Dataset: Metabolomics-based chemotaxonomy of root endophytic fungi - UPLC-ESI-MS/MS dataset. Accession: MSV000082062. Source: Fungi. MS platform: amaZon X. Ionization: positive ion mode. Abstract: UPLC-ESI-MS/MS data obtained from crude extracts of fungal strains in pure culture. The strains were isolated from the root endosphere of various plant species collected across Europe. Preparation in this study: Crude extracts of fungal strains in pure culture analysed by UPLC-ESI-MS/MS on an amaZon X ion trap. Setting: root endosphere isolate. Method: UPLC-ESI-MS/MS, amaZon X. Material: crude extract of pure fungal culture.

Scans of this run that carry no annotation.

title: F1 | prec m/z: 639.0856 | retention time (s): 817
mass/charge | abundance
----- | -----
623.054 | 600
557.140 | 457
552.897 | 530
438.959 | 342
373.022 | 426
355.021 | 350
311.200 | 999
282.970 | 815
272.865 | 679
189.059 | 320

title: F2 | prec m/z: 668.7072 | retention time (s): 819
mass/charge | abundance
----- | -----
649.543 | 537
620.491 | 359
491.101 | 999
473.115 | 964
419.024 | 574
393.032 | 548
378.991 | 387
357.086 | 661
312.178 | 372
283.086 | 503

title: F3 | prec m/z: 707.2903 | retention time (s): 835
mass/charge | abundance
----- | -----
705.710 | 471
639.178 | 273
626.173 | 470
624.449 | 610
623.301 | 999
581.397 | 331
554.647 | 306
519.262 | 395
473.243 | 270
421.178 | 339

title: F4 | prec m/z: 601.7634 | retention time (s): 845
mass/charge | abundance
----- | -----
535.241 | 296
491.116 | 369
475.366 | 263
444.085 | 587
440.178 | 268
407.085 | 999
340.147 | 421
337.178 | 245
321.115 | 293
282.116 | 580

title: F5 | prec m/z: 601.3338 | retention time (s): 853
mass/charge | abundance
----- | -----
566.647 | 359
555.178 | 547
545.292 | 500
518.803 | 269
432.910 | 999
403.084 | 230
341.116 | 740
339.146 | 406
319.074 | 410
264.927 | 347

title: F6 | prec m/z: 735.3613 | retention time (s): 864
mass/charge | abundance
----- | -----
655.303 | 104
654.249 | 383
653.890 | 108
653.311 | 999
652.706 | 123
520.159 | 232
519.203 | 585
502.207 | 372
501.203 | 844
385.115 | 243

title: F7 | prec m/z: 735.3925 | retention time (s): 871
mass/charge | abundance
----- | -----
655.273 | 571
654.334 | 914
653.415 | 447
629.478 | 153
520.364 | 261
519.157 | 417
505.303 | 202
503.150 | 209
502.222 | 911
501.116 | 999

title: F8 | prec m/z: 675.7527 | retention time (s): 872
mass/charge | abundance
----- | -----
658.365 | 347
615.147 | 235
592.170 | 203
552.240 | 253
542.084 | 340
541.250 | 681
418.779 | 395
389.772 | 234
389.020 | 999
346.959 | 252

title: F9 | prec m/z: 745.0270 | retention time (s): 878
mass/charge | abundance
----- | -----
676.305 | 58
675.328 | 88
666.428 | 37
665.295 | 167
664.349 | 782
663.804 | 65
663.354 | 999
663.054 | 181
608.268 | 50
607.177 | 155

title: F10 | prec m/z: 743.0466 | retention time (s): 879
mass/charge | abundance
----- | -----
675.254 | 42
665.934 | 20
665.390 | 61
664.744 | 16
664.316 | 380
663.990 | 20
663.647 | 37
663.348 | 999
608.218 | 47
607.330 | 112

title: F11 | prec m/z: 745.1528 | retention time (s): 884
mass/charge | abundance
----- | -----
708.245 | 68
707.583 | 31
675.363 | 50
665.291 | 187
664.409 | 930
663.404 | 999
608.520 | 48
608.115 | 50
607.386 | 44
607.229 | 244

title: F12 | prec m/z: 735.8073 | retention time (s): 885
mass/charge | abundance
----- | -----
733.678 | 54
656.319 | 168
655.752 | 55
655.358 | 271
654.980 | 55
654.280 | 999
653.392 | 384
652.785 | 60
608.366 | 35
523.023 | 31

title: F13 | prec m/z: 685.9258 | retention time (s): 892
mass/charge | abundance
----- | -----
666.397 | 242
639.553 | 445
605.429 | 265
602.432 | 236
429.015 | 236
428.157 | 999
410.209 | 273
370.897 | 219
348.959 | 270
282.162 | 585

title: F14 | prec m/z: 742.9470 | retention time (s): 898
mass/charge | abundance
----- | -----
666.689 | 37
665.408 | 96
664.868 | 61
664.353 | 602
663.372 | 999
662.903 | 28
609.271 | 66
608.263 | 119
607.209 | 212
390.898 | 36

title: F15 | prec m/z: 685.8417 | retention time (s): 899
mass/charge | abundance
----- | -----
639.304 | 427
605.378 | 937
598.991 | 509
429.289 | 377
428.679 | 490
428.148 | 999
409.990 | 383
348.996 | 882
300.023 | 608
245.178 | 439

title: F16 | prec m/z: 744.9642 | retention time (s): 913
mass/charge | abundance
----- | -----
727.401 | 69
669.334 | 104
667.425 | 97
666.459 | 100
665.321 | 223
664.385 | 999
663.436 | 80
608.339 | 79
482.178 | 74
464.866 | 147

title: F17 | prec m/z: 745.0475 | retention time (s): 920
mass/charge | abundance
----- | -----
700.526 | 586
676.982 | 884
667.241 | 343
664.382 | 999
661.522 | 545
561.210 | 460
464.959 | 660
463.034 | 544
429.147 | 641
276.147 | 431

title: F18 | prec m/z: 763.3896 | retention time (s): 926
mass/charge | abundance
----- | -----
682.311 | 508
681.964 | 192
681.336 | 999
680.996 | 186
548.161 | 320
547.228 | 744
545.296 | 189
530.179 | 453
529.207 | 660
413.142 | 490

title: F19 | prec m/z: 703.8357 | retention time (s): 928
mass/charge | abundance
----- | -----
686.379 | 234
685.210 | 334
667.646 | 168
629.241 | 262
569.198 | 999
564.366 | 216
558.335 | 160
418.948 | 434
388.863 | 339
200.897 | 245

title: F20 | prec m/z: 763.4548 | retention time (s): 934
mass/charge | abundance
----- | -----
744.474 | 999
682.002 | 362
681.376 | 383
680.242 | 388
608.366 | 297
600.304 | 452
549.161 | 746
531.302 | 560
481.996 | 874
412.928 | 292

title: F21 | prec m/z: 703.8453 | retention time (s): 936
mass/charge | abundance
----- | -----
623.244 | 210
622.197 | 965
621.215 | 999
620.272 | 237
618.930 | 330
603.375 | 650
578.303 | 253
533.209 | 276
449.241 | 828
420.085 | 333

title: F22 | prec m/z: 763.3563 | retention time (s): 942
mass/charge | abundance
----- | -----
683.433 | 14
683.236 | 111
682.300 | 407
681.380 | 999
680.420 | 13
663.309 | 26
562.079 | 27
561.238 | 59
547.287 | 17
413.165 | 16

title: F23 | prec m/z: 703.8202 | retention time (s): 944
mass/charge | abundance
----- | -----
685.297 | 65
621.356 | 87
571.208 | 61
570.216 | 230
569.244 | 999
419.933 | 151
418.949 | 502
284.848 | 97
262.949 | 80
257.032 | 43

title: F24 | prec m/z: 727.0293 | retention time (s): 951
mass/charge | abundance
----- | -----
725.501 | 69
683.181 | 97
682.394 | 350
681.464 | 124
681.336 | 999
681.029 | 160
663.295 | 88
645.327 | 50
641.244 | 59
547.176 | 62

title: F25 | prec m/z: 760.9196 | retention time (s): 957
mass/charge | abundance
----- | -----
692.575 | 59
683.398 | 151
682.406 | 482
681.951 | 87
681.799 | 170
681.328 | 999
680.985 | 106
680.654 | 87
561.213 | 148
547.162 | 60

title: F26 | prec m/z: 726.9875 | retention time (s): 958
mass/charge | abundance
----- | -----
725.388 | 516
693.366 | 164
683.378 | 162
682.374 | 168
682.216 | 705
681.436 | 999
681.050 | 341
641.245 | 238
561.234 | 229
471.147 | 168

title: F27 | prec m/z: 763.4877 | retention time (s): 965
mass/charge | abundance
----- | -----
684.464 | 382
681.396 | 449
626.428 | 608
500.210 | 999
481.054 | 303
480.369 | 450
480.167 | 492
437.178 | 397
425.085 | 523
238.803 | 342

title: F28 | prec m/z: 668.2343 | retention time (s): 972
mass/charge | abundance
----- | -----
649.460 | 15
648.490 | 16
589.804 | 30
589.365 | 29
588.811 | 16
588.296 | 230
587.805 | 16
587.305 | 999
586.923 | 13
586.311 | 623

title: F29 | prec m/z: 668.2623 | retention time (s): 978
mass/charge | abundance
----- | -----
589.319 | 60
588.400 | 121
588.205 | 145
587.861 | 75
587.343 | 999
586.965 | 181
586.296 | 778
532.272 | 74
419.178 | 61
242.772 | 44

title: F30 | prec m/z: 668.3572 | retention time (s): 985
mass/charge | abundance
----- | -----
622.406 | 470
621.210 | 334
588.259 | 999
587.272 | 695
557.021 | 466
541.053 | 554
434.897 | 611
419.182 | 347
418.836 | 384
277.938 | 544
